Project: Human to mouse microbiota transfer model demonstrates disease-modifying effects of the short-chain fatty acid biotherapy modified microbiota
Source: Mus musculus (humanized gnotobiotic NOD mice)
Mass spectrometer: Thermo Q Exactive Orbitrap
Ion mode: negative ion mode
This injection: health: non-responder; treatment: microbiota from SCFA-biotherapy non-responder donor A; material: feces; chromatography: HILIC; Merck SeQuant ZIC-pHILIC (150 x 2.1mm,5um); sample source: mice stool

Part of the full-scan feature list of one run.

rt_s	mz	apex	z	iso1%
896	131.0347	2.7e6	-	-
896	150.0227	1.4e6	2	9
896	290.0872	8.1e5	-	-
896	389.1668	4.0e5	-	-
896	290.0451	3.1e5	-	-
896	305.1062	3.1e5	-	-
896	129.0385	3.1e5	-	-
896	330.0987	2.6e5	-	-
897	303.0714	1.1e6	-	-
897	301.0538	9.1e5	-	-
897	340.1247	8.2e5	-	-
897	287.1721	3.7e5	-	-
897	184.0014	3.3e5	-	-
898	306.0492	1.3e6	-	-
898	240.0252	3.4e5	-	-
898	430.1930	2.6e5	-	-
899	355.1499	6.5e5	-	-
899	263.0596	4.1e5	-	-
899	357.1030	3.8e5	-	-
899	188.0673	3.1e5	-	-
899	280.1051	9.8e5	-	-
899	219.0506	6.8e5	-	-
899	187.0607	5.1e5	-	-
899	269.0882	5.0e5	-	-
899	94.0295	3.5e5	-	-
899	430.2294	3.3e5	-	-
899	543.2406	2.8e5	-	-
899	240.0843	2.6e5	-	-
900	90.9711	1.1e6	-	-
900	127.0511	4.0e5	-	-
900	384.0946	2.7e5	-	-
901	271.1410	1.7e6	-	-
901	242.0531	1.1e6	-	-
901	301.0783	6.9e5	-	-
901	144.0775	6.7e5	-	-
901	391.1715	5.2e5	-	-
901	325.1253	4.4e5	-	-
901	242.1506	3.5e5	-	-
902	328.0966	5.7e5	-	-
902	173.0927	4.6e5	-	-
902	240.0764	4.2e5	-	-
903	89.0242	2.5e6	1	6
903	196.0612	8.6e5	-	-
903	167.0434	5.7e5	-	-
903	301.1627	2.6e5	-	-
904	199.0245	1.7e6	-	-
904	175.0245	1.7e6	-	-
904	266.0881	1.6e6	1	11
904	152.0723	9.5e5	-	-
904	359.0614	7.5e5	-	-
904	451.1928	5.6e5	-	-
904	464.2140	3.2e5	-	-
904	155.0347	3.2e5	-	-
904	261.1279	2.6e5	-	-
904	344.1107	2.5e5	-	-
904	290.1239	2.5e5	-	-
905	113.0242	2.5e6	-	-
905	101.0241	2.0e6	-	-
905	119.0347	1.7e6	-	-
905	142.0507	1.1e6	1	9
905	229.0350	1.0e6	-	-
905	141.0165	8.7e5	-	-
905	306.1192	8.0e5	-	-
905	286.1054	4.5e5	-	-
906	262.0927	5.7e5	-	-
906	614.1910	3.2e5	-	-
906	317.1470	3.1e5	-	-
907	89.0242	2.6e6	-	-
907	359.1188	8.5e5	-	-
907	149.0452	6.7e5	-	-
907	87.0084	3.8e5	-	-
907	162.0406	3.4e5	-	-
907	141.0042	3.1e5	-	-
907	381.1008	2.7e5	-	-
908	260.1247	2.0e6	-	-
908	143.0347	1.3e6	-	-
908	90.9711	1.2e6	-	-
908	373.1600	4.7e5	-	-
908	314.0866	4.5e5	-	-
908	277.1042	4.0e5	-	-
908	243.0981	3.6e5	-	-
908	94.0296	3.5e5	-	-
908	169.0503	2.5e5	-	-
909	274.0553	3.7e5	-	-
910	269.0661	9.1e5	-	-
910	378.1035	5.2e5	-	-
910	414.1987	4.1e5	-	-
910	185.0452	3.6e5	-	-
910	637.2671	3.2e5	-	-
910	245.0291	2.8e5	-	-
910	247.0931	1.1e6	-	-
910	160.0612	9.3e5	-	-
910	191.0557	5.8e5	-	-
910	215.0669	3.5e5	-	-
910	156.0300	2.5e5	-	-
911	340.1098	1.3e6	-	-
911	236.0772	1.1e6	-	-
911	413.1071	4.0e5	-	-
911	239.0665	2.8e5	-	-
911	297.0607	2.7e5	-	-
912	126.0558	4.9e5	-	-
912	312.0936	4.0e5	-	-
912	291.1193	3.1e5	-	-
912	357.1415	3.1e5	-	-
912	371.1565	3.0e5	-	-
912	275.1007	2.7e5	-	-
912	318.0906	2.7e5	-	-
912	211.0011	2.5e5	-	-
913	245.0663	9.1e5	-	-
913	310.0680	4.9e5	-	-
913	356.0816	2.8e5	-	-
913	401.1194	2.8e5	-	-
913	309.1452	2.6e5	-	-
913	423.0591	2.6e5	-	-
914	374.1676	2.0e6	-	-
914	90.9711	1.2e6	-	-
914	265.0561	9.1e5	-	-
914	332.1458	4.8e5	-	-
914	235.0820	2.7e5	-	-
915	115.0034	8.4e5	-	-
915	187.9874	3.2e5	-	-
915	171.0061	3.2e5	-	-
916	154.0119	1.7e6	-	-
916	159.0295	1.4e6	-	-
916	190.0718	5.9e5	-	-
916	189.0402	5.6e5	-	-
916	345.1779	5.3e5	-	-
916	451.1657	4.3e5	-	-
916	190.0505	3.8e5	-	-
916	114.0194	3.3e5	-	-
916	474.1459	3.1e5	-	-
916	172.0099	2.6e5	-	-
917	275.0764	4.1e5	-	-
917	318.0818	3.4e5	-	-
917	375.1710	3.4e5	-	-
917	266.0767	2.7e5	-	-
918	229.0461	2.9e5	-	-
918	336.0390	2.5e5	-	-
919	217.0825	2.5e6	1	11
919	171.0296	8.7e5	-	-
919	253.0928	3.7e5	-	-
919	157.0139	3.6e5	-	-
919	384.1885	3.0e5	-	-
919	253.0019	2.5e5	-	-
920	218.0125	1.6e6	-	-
920	169.9858	4.0e5	-	-
920	305.1349	1.6e6	1	19
920	243.0176	7.4e5	-	-
920	213.0401	6.6e5	-	-
920	198.0404	4.9e5	-	-
920	115.0398	3.6e5	-	-
920	421.0971	2.9e5	-	-
921	232.0822	4.3e5	-	-
921	187.0245	4.1e5	-	-
921	132.0663	3.5e5	-	-
921	430.1575	3.4e5	-	-
921	282.0641	2.8e5	-	-
922	408.0952	3.7e5	-	-
923	131.0459	3.7e5	-	-
923	289.0925	3.6e5	-	-
923	303.1671	2.7e5	-	-
923	329.1097	2.5e5	-	-
924	259.0454	2.1e6	1	10
924	264.0722	1.8e6	1	12
924	224.0231	9.9e5	-	-
924	230.0301	9.7e5	-	-
924	137.0534	7.9e5	-	-
924	307.1509	4.4e5	-	-
924	331.1621	3.4e5	-	-
924	479.1983	3.4e5	-	-
924	377.1553	3.2e5	-	-
924	281.0330	3.2e5	-	-
924	606.1879	3.0e5	-	-
924	369.1287	2.9e5	-	-
924	196.0702	2.5e5	-	-
925	243.0506	2.3e6	-	-
925	102.0558	1.7e6	-	-
925	387.0915	3.5e5	-	-
926	293.0992	7.6e5	-	-
926	405.0705	4.2e5	-	-
927	432.1980	4.8e5	-	-
928	260.0884	9.6e5	1	12
928	319.0962	6.4e5	-	-
928	273.1578	4.9e5	-	-
928	146.0820	2.9e5	-	-
929	214.0483	2.4e6	-	-
929	166.0143	1.1e6	-	-
929	491.2655	7.0e5	-	-
929	122.0245	3.4e5	-	-
929	242.0778	2.7e5	-	-
930	273.0611	1.7e6	-	-
930	274.1042	1.2e6	1	11
930	244.0452	1.2e6	1	11
930	402.1031	8.5e5	-	-
930	182.0455	7.7e5	-	-
930	274.1514	6.5e5	-	-
930	237.0071	4.0e5	-	-
930	87.0084	2.7e5	-	-
930	317.0537	2.5e5	-	-
931	206.9965	1.1e6	-	-
931	356.0988	4.5e5	-	-
931	258.0381	3.7e5	-	-
931	319.1141	1.2e6	1	15
931	366.0492	8.3e5	-	-
931	337.0938	3.3e5	-	-
931	208.0283	2.9e5	-	-
931	103.0399	2.7e5	-	-
931	380.1188	2.5e5	-	-
932	165.0554	1.7e6	-	-
932	289.1402	7.6e5	1	17
932	189.0513	7.2e5	-	-
932	272.0767	4.6e5	-	-
932	275.1242	4.5e5	-	-
932	183.0658	3.9e5	-	-
932	445.1921	3.5e5	-	-
933	246.1454	1.0e6	-	-
933	252.0542	9.7e5	-	-
934	338.0911	4.0e5	-	-
934	173.0928	3.4e5	-	-
935	281.1252	5.2e5	-	-
935	434.2136	4.1e5	-	-
935	351.0383	3.8e5	-	-
936	178.0718	3.7e5	-	-
936	492.2682	2.7e5	-	-
937	182.0126	2.0e6	-	-
938	171.0408	1.1e6	-	-
938	257.1252	1.0e6	-	-
939	253.0564	1.1e6	-	-
939	273.1447	8.9e5	-	-
939	336.0930	8.8e5	-	-
939	336.1487	7.6e5	-	-
939	308.0984	7.4e5	1	18
939	340.1247	4.5e5	-	-
939	139.0010	4.0e5	-	-
939	330.1780	2.5e5	-	-
941	317.1465	4.8e5	-	-
941	117.0331	7.5e5	-	-
941	419.1306	4.8e5	-	-
941	346.0553	2.5e5	-	-
942	294.0827	2.7e6	-	-
942	117.0104	8.1e5	-	-
942	148.0613	7.1e5	-	-
942	117.0070	5.0e5	-	-
942	207.0157	4.6e5	-	-
942	473.1498	4.1e5	1	24
943	167.0347	2.3e6	1	9
943	301.1509	1.8e6	1	15
943	443.1775	1.6e6	1	20
943	203.0670	8.7e5	-	-
943	117.0260	5.7e5	-	-
943	154.9750	3.9e5	-	-
943	229.0823	3.9e5	-	-
944	358.1614	2.0e6	1	18
944	129.0191	1.2e6	-	-
944	432.1733	7.7e5	-	-
944	99.0086	7.0e5	-	-
944	251.0556	5.0e5	-	-
944	470.1482	3.7e5	-	-
944	222.0771	2.7e5	-	-
944	295.0666	2.5e5	-	-
945	322.1139	8.7e5	1	13
945	495.1686	4.3e5	-	-
945	295.0854	3.8e5	-	-
945	364.1718	2.5e5	-	-
946	272.0490	1.5e6	-	-
946	154.0508	4.8e5	-	-
947	162.0769	2.3e6	1	7
947	313.1399	1.6e6	1	16
947	259.0818	7.6e5	-	-
947	468.1487	7.6e5	-	-
947	389.1238	7.1e5	1	21
947	275.0669	3.8e5	-	-
948	266.0879	7.6e5	-	-
948	241.0926	4.2e5	-	-
948	333.0588	2.6e5	-	-
949	163.0398	5.1e5	-	-
949	181.0504	4.4e5	-	-
950	305.0875	2.6e6	1	13
950	296.0883	1.5e6	1	15
950	405.1140	1.2e6	-	-
950	210.9916	1.0e6	-	-
950	233.0774	8.2e5	-	-
950	369.1657	7.0e5	1	22
950	315.1307	6.2e5	1	11
950	345.1774	5.0e5	-	-
950	404.1297	3.9e5	-	-
950	134.0470	2.5e5	-	-
951	232.0457	2.5e5	-	-
952	321.1301	7.6e5	1	15
952	212.0441	5.0e5	-	-
952	204.9809	4.1e5	-	-
952	516.2036	2.7e5	-	-
953	196.0702	5.0e5	-	-
953	334.1255	3.1e5	-	-
954	145.0140	9.9e5	-	-
954	228.0622	2.7e5	-	-
954	377.0847	2.5e5	-	-
955	299.0985	3.5e5	-	-
956	230.0666	6.1e5	-	-
956	315.0706	4.3e5	-	-
957	104.0351	2.3e6	1	4
957	221.0664	3.9e5	-	-
957	108.0422	3.0e5	-	-
959	273.1569	6.1e5	-	-
959	218.0125	5.0e5	-	-
959	363.0910	4.3e5	-	-
959	263.0769	3.2e5	-	-
960	282.0644	2.9e5	-	-
961	231.1346	3.5e5	-	-
961	201.0513	2.9e5	-	-
961	416.1886	2.5e5	1	36
962	446.1886	4.9e5	-	-
962	181.0139	4.3e5	-	-
962	160.0249	3.7e5	-	-
962	293.1354	2.6e5	-	-
963	484.1668	2.7e5	-	-
964	286.0784	3.7e5	-	-
964	391.1713	3.7e5	1	30
964	246.0729	3.6e5	-	-
964	219.0619	3.6e5	-	-
965	349.1611	9.0e5	-	-
965	265.0563	4.1e5	-	-
965	258.0607	2.8e5	-	-
966	216.1350	2.5e6	1	9
966	228.1714	7.8e5	-	-
966	291.0720	4.9e5	-	-
966	239.0339	3.6e5	-	-
966	232.0283	3.2e5	1	27
966	281.1254	2.8e5	-	-
966	388.1829	2.5e5	-	-
967	289.1388	5.7e5	-	-
967	255.0506	4.3e5	-	-
968	244.1412	9.4e5	1	12
968	286.0601	8.7e5	1	8
968	293.0455	2.8e5	-	-
970	103.0035	2.5e6	-	-
970	240.0180	4.7e5	-	-
971	240.0510	6.3e5	1	14
971	221.0122	2.8e5	-	-
972	327.1557	9.0e5	-	-
972	333.0818	8.4e5	-	-
972	259.1293	2.7e5	-	-
974	379.0639	7.9e5	1	19
975	461.1882	8.0e5	-	-
976	132.0664	7.1e5	-	-
976	307.1143	7.0e5	1	19
977	167.9970	1.1e6	-	-
978	332.1458	3.8e5	-	-
979	145.0616	4.2e5	-	-
980	259.1410	5.5e5	-	-
980	430.1013	2.6e5	-	-
980	286.0025	2.5e5	-	-
981	163.0246	4.1e5	-	-
981	247.0303	3.4e5	-	-
983	262.0564	1.4e6	-	-
983	260.1363	3.2e5	-	-
983	103.0138	3.0e5	-	-
983	437.1406	2.7e5	-	-
983	102.9903	2.5e5	-	-
984	293.0989	6.7e5	-	-
984	381.2137	3.2e5	-	-
984	324.1295	2.6e5	-	-
985	433.1809	8.1e5	-	-
985	302.1465	4.5e5	-	-
986	232.1298	8.6e5	-	-
986	230.0302	7.3e5	1	11
986	315.1307	6.2e5	1	15
986	168.0300	3.1e5	-	-
987	322.0774	6.4e5	1	30
987	287.1349	5.7e5	-	-
988	122.0245	4.2e5	-	-
988	260.0342	1.4e6	1	11
988	298.0803	5.1e5	-	-
989	178.0718	2.1e6	1	6
989	276.0720	1.1e6	1	11
990	221.9717	2.6e5	-	-
990	103.0165	2.6e5	-	-
991	327.0829	1.4e6	1	18
991	131.0347	6.5e5	-	-
991	251.1397	4.8e5	-	-
992	421.0980	4.1e5	-	-
992	352.0879	3.0e5	-	-
993	295.1295	1.0e6	1	18
993	261.1451	8.1e5	1	13
993	204.9129	4.2e5	-	-
993	156.9517	2.6e5	-	-
994	274.1404	1.2e6	1	11
994	274.1044	5.6e5	1	14
994	323.1454	4.6e5	1	18
994	161.0089	3.1e5	-	-
995	202.1194	1.3e6	-	-
995	187.0245	4.6e5	-	-
995	203.0670	4.5e5	-	-
996	367.1981	5.3e5	1	24
997	308.0807	2.7e5	-	-
999	182.9310	1.1e6	-	-
999	469.2031	2.9e5	-	-
1000	216.9155	7.8e5	-	-
1000	162.9473	9.8e5	-	-
1001	115.0035	2.3e6	-	-
